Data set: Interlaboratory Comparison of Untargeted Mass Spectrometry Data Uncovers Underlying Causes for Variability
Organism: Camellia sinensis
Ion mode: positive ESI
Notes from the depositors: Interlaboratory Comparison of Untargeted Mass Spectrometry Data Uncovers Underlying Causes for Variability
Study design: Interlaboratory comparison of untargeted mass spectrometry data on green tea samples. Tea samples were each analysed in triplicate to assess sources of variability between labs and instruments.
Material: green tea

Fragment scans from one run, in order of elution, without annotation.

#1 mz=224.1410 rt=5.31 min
strong (>30%): 165.0561 121.0661 93.0703
medium (5-30%): 166.0599 142.9781 119.0511 101.9511 97.9700 79.0535
weak (<5%): 182.9618 167.0614 137.9641 81.0712 58.0647

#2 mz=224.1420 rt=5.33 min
strong (>30%): 165.0554 101.9503
medium (5-30%): 166.0590 121.0658 93.0703 79.0549
weak (<5%): 119.0512 97.9688 95.0854 60.0829

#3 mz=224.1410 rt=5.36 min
strong (>30%): 165.0552 93.0706
medium (5-30%): 166.0578 142.9766 121.0652 101.9505 97.9710 79.0552 58.0667
weak (<5%): 175.1492 119.0486 95.0880 91.0541 83.0837

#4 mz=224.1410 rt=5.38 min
strong (>30%): 165.0557 121.0654 93.0708
medium (5-30%): 207.0314 175.1478 166.0607 101.9504 79.0552
weak (<5%): 182.9642 138.9713 97.9673 95.0855 58.0649

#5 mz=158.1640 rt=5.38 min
strong (>30%): 102.0922
medium (5-30%): 133.1012 117.9607 115.9648 76.9336
weak (<5%): 144.0890 130.0756 117.9382 103.0943 82.0181 67.0545 58.0713

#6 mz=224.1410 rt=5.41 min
strong (>30%): 165.0557 93.0707
medium (5-30%): 209.0314 207.0336 182.9610 166.0589 121.0652 101.9503 79.0540
weak (<5%): 208.0240 97.9696 95.0879 94.0765 58.0645

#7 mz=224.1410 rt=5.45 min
strong (>30%): 165.0554 93.0694
medium (5-30%): 185.0098 167.0024 166.0590 121.0656 119.0515 101.9515 79.0546
weak (<5%): 207.0292 182.9625 141.0239 122.0673 99.9695

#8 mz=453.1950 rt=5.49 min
strong (>30%): 409.1454 237.0750 193.0493 155.0702
medium (5-30%): 414.2607 413.2658 410.1530 365.1210 281.1024 238.0771 203.1854 191.1785 156.0741 111.0421

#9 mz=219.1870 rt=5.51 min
strong (>30%): 203.1432 136.9316
medium (5-30%): 204.1470 178.1230 163.0413 161.1350 119.0499 118.9214
weak (<5%): 161.0964 135.0487 119.0857 58.0645

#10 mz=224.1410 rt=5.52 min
strong (>30%): 165.0556 143.1184 100.1123
medium (5-30%): 166.0590 121.0653 101.9503 101.1144 93.0701 83.0852
weak (<5%): 122.0692 79.0532 61.0393

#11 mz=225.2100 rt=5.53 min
strong (>30%): 100.1127
medium (5-30%): 165.0550 143.1190 101.1157 83.0862
weak (<5%): 101.9507 61.0390

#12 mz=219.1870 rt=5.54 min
strong (>30%): 203.1434 136.9316 119.0485
medium (5-30%): 205.2071 204.1486 178.1343 178.1232 163.0360 135.0451 135.0327 133.1014 126.0242 119.0829 118.9218

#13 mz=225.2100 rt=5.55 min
strong (>30%): 143.1186 100.1128
medium (5-30%): 165.0556 101.1155 83.0856
weak (<5%): 144.1210 61.0395

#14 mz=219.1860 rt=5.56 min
strong (>30%): 203.1451 178.1216 163.0397 136.9323 119.0511
medium (5-30%): 204.1458 179.9691 179.1201 165.0475 151.9613 120.0485 118.9172 115.0408 58.0644

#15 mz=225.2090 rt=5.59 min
strong (>30%): 165.0548 121.0645 101.9509 100.1126 93.0702
medium (5-30%): 166.0573 144.1230 143.1181 119.0488 101.1162 94.0727 83.0851 79.0543 58.0658

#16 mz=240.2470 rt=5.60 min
strong (>30%): 128.9505 72.0454
medium (5-30%): 201.9580 199.9956 183.1148 171.1148 168.0255 165.0056 160.9484 159.0216 155.0632 112.9517 83.0874 67.0553

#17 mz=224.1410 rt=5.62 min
strong (>30%): 165.0550 121.0659 101.9512 100.1117 93.0700
medium (5-30%): 166.0572 143.1173 142.9774 79.0542
weak (<5%): 137.9657 122.0690 119.0507 97.9676 83.0863

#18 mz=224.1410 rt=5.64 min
strong (>30%): 165.0546 101.9508 93.0703
medium (5-30%): 166.0586 143.1184 138.9716 121.0649 100.1127 83.0870 79.0543
weak (<5%): 142.9778 122.0688 119.0517

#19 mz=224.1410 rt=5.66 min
strong (>30%): 165.0558 121.0664 101.9504 93.0705
medium (5-30%): 166.0586 143.1197 137.9645 119.0494 100.1136 79.0542
weak (<5%): 138.9718 99.9681 94.0725 58.0674

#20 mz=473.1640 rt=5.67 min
strong (>30%): 430.1242 429.1175 385.0921
medium (5-30%): 431.1212 386.0938 342.0723 341.0686 193.0459 149.0233
weak (<5%): 297.0352

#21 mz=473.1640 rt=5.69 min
strong (>30%): 429.1182 385.0915
medium (5-30%): 430.1237 386.0916 341.0650 149.0250
weak (<5%): 431.1217 219.0694

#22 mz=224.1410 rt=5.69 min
strong (>30%): 165.0558
medium (5-30%): 166.0596 143.1192 138.9709 121.0649 101.9511 100.1130 93.0713 79.0548
weak (<5%): 137.9645 119.0490 94.0741

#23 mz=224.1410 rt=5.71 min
strong (>30%): 165.0553
medium (5-30%): 166.0583 121.0658 101.9505 100.1134 93.0705 79.0535
weak (<5%): 143.1195 137.9626 58.0657

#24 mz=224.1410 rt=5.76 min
strong (>30%): 165.0548 121.0650 101.9508 93.0705
medium (5-30%): 166.0574 100.1135 79.0544
weak (<5%): 142.9775 141.9359 138.9719 122.0694 119.0496 91.0525 60.0805

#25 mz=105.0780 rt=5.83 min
strong (>30%): 103.0530 81.0562 79.0536 67.0506
medium (5-30%): 85.0051 80.0510 73.9860

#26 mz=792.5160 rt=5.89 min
strong (>30%): 336.1277
medium (5-30%): 584.1130 488.9690 437.3288 419.3298 401.3203 355.1393 354.1366 337.1350 204.0996 204.0836 175.1423 168.0674 138.0561

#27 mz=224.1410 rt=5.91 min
strong (>30%): 165.0549 121.0655 101.9503 93.0699
medium (5-30%): 182.9631 166.0581 142.9774 119.0498 100.1136 79.0539
weak (<5%): 97.9683 94.0714 91.0541 60.0812

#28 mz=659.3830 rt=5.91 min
strong (>30%): 359.2020 283.1521 207.0990
medium (5-30%): 597.3196 537.1323 360.2042 345.1919 284.1539 269.1362 239.1242 208.0990
weak (<5%): 329.2032 329.1873 253.1335

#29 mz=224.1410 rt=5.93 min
strong (>30%): 165.0559 121.0666 101.9508 93.0705
medium (5-30%): 166.0600 119.0486 100.1111 97.9682 79.0542
weak (<5%): 143.1182 137.9625 94.0748

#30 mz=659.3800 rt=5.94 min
strong (>30%): 283.1545
medium (5-30%): 597.3217 551.2796 546.7548 537.1450 537.1219 493.0970 475.2339 359.2028 345.1950 284.1580 253.1406 207.1018 177.0896
